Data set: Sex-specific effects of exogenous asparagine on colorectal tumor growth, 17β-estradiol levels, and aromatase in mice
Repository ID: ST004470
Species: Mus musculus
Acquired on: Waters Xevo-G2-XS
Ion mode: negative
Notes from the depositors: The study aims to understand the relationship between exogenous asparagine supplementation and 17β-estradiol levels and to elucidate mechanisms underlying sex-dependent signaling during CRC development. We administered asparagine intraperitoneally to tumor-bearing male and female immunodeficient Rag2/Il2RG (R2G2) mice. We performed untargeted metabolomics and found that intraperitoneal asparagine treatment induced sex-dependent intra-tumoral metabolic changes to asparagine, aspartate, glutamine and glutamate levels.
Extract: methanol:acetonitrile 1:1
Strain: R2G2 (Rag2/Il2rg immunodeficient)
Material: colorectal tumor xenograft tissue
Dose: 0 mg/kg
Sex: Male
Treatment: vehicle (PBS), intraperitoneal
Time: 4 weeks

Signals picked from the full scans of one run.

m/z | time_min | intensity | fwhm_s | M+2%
1057.744 | 2.53 | 2.5e3 | 3 | -
847.017 | 2.53 | 1.7e3 | 4 | -
848.023 | 2.53 | 1.6e3 | 4 | -
968.044 | 2.53 | 1.5e3 | 3 | -
493.139 | 2.53 | 1.4e3 | 2 | -
1056.727 | 2.53 | 1.4e3 | 5 | -
1059.770 | 2.53 | 1.3e3 | 3 | -
954.537 | 2.53 | 1.2e3 | 3 | -
100.003 | 2.53 | 1.2e3 | 3 | -
1077.583 | 2.53 | 9.7e2 | 3 | -
140.033 | 2.53 | 6.4e3 | 4 | -
751.342 | 2.53 | 3.0e3 | 2 | -
969.051 | 2.53 | 2.5e3 | 3 | -
671.464 | 2.53 | 2.3e3 | 11 | -
1091.592 | 2.53 | 1.7e3 | 2 | -
432.162 | 2.53 | 1.7e3 | 3 | -
124.038 | 2.53 | 1.6e3 | 4 | -
1034.602 | 2.53 | 1.5e3 | 6 | -
1078.583 | 2.53 | 1.4e3 | 2 | -
94.028 | 2.53 | 9.2e2 | 3 | -
301.018 | 2.54 | 5.5e3 | 2 | -
182.043 | 2.54 | 2.4e3 | 4 | -
545.088 | 2.54 | 1.7e3 | 2 | -
1060.590 | 2.54 | 9.3e2 | 1 | -
915.526 | 2.54 | 9.0e2 | 3 | -
817.568 | 2.54 | 1.6e3 | 2 | -
132.028 | 2.54 | 1.1e3 | 4 | -
561.056 | 2.54 | 1.0e3 | 2 | -
727.335 | 2.55 | 5.0e3 | 2 | -
720.547 | 2.55 | 1.3e3 | 8 | -
1036.598 | 2.56 | 4.1e3 | 4 | -
1014.625 | 2.56 | 3.4e3 | 6 | -
1064.633 | 2.56 | 2.8e3 | 5 | 110
998.628 | 2.56 | 2.2e3 | 3 | -
800.497 | 2.56 | 1.6e3 | 5 | -
1062.613 | 2.56 | 1.2e3 | 3 | -
1012.605 | 2.56 | 7.4e3 | 5 | -
798.560 | 2.56 | 2.4e3 | 5 | -
158.059 | 2.56 | 1.1e3 | 5 | -
732.519 | 2.56 | 1.1e3 | 2 | -
820.562 | 2.57 | 6.7e3 | 4 | -
793.532 | 2.57 | 3.7e3 | 8 | -
481.254 | 2.57 | 3.5e3 | 2 | -
135.048 | 2.57 | 1.8e3 | 6 | -
1093.723 | 2.57 | 1.6e3 | 4 | -
826.592 | 2.57 | 1.4e3 | 2 | -
1095.740 | 2.57 | 1.3e3 | 4 | -
812.536 | 2.57 | 1.3e3 | 3 | -
898.562 | 2.57 | 1.0e3 | 6 | -
1037.600 | 2.57 | 2.2e3 | 5 | -
255.232 | 2.57 | 2.1e3 | 2 | -
526.107 | 2.57 | 1.7e3 | 5 | -
801.681 | 2.57 | 1.6e3 | 11 | -
134.893 | 2.57 | 1.6e3 | 6 | -
826.621 | 2.57 | 1.3e3 | 5 | -
811.541 | 2.57 | 1.2e3 | 3 | -
896.543 | 2.57 | 1.2e3 | 4 | -
940.569 | 2.58 | 1.4e3 | 4 | -
282.251 | 2.58 | 1.2e3 | 2 | -
405.079 | 2.58 | 1.1e3 | 1 | -
894.523 | 2.58 | 1.1e3 | 4 | -
1091.710 | 2.58 | 9.9e2 | 5 | -
337.120 | 2.59 | 1.9e3 | 3 | -
469.254 | 2.59 | 1.5e3 | 3 | -
941.563 | 2.59 | 1.0e3 | 3 | -
895.539 | 2.59 | 9.5e2 | 3 | -
824.576 | 2.59 | 2.2e3 | 7 | -
870.527 | 2.59 | 1.9e3 | 3 | -
784.523 | 2.59 | 1.4e3 | 3 | -
854.667 | 2.59 | 9.8e2 | 3 | -
774.543 | 2.60 | 1.2e3 | 3 | -
280.253 | 2.60 | 3.7e3 | 3 | -
282.244 | 2.60 | 1.6e3 | 4 | -
146.865 | 2.60 | 1.3e3 | 10 | -
802.681 | 2.60 | 9.0e2 | 6 | -
786.531 | 2.60 | 9.0e2 | 3 | -
144.868 | 2.61 | 1.5e3 | 9 | -
816.526 | 2.61 | 1.3e3 | 3 | -
822.570 | 2.61 | 6.5e3 | 8 | -
296.101 | 2.61 | 6.1e3 | 2 | -
799.665 | 2.61 | 3.2e3 | 16 | -
178.016 | 2.61 | 2.2e3 | 13 | -
410.087 | 2.61 | 1.8e3 | 4 | -
853.675 | 2.61 | 1.4e3 | 5 | -
844.563 | 2.61 | 1.1e3 | 5 | -
899.549 | 2.61 | 9.8e2 | 5 | -
130.887 | 2.61 | 9.2e2 | 10 | -
820.557 | 2.62 | 6.7e3 | 4 | -
836.562 | 2.62 | 1.5e3 | 5 | -
913.566 | 2.62 | 1.3e3 | 4 | -
825.639 | 2.62 | 1.1e3 | 5 | -
885.548 | 2.62 | 1.0e3 | 5 | -
128.891 | 2.62 | 9.7e2 | 9 | -
851.665 | 2.62 | 4.6e3 | 18 | -
880.590 | 2.62 | 1.5e3 | 5 | -
914.554 | 2.62 | 1.4e3 | 4 | -
930.587 | 2.62 | 1.2e3 | 2 | 59
876.555 | 2.63 | 9.6e2 | 5 | -
878.577 | 2.63 | 2.2e3 | 5 | -
434.178 | 2.63 | 9.8e2 | 3 | -
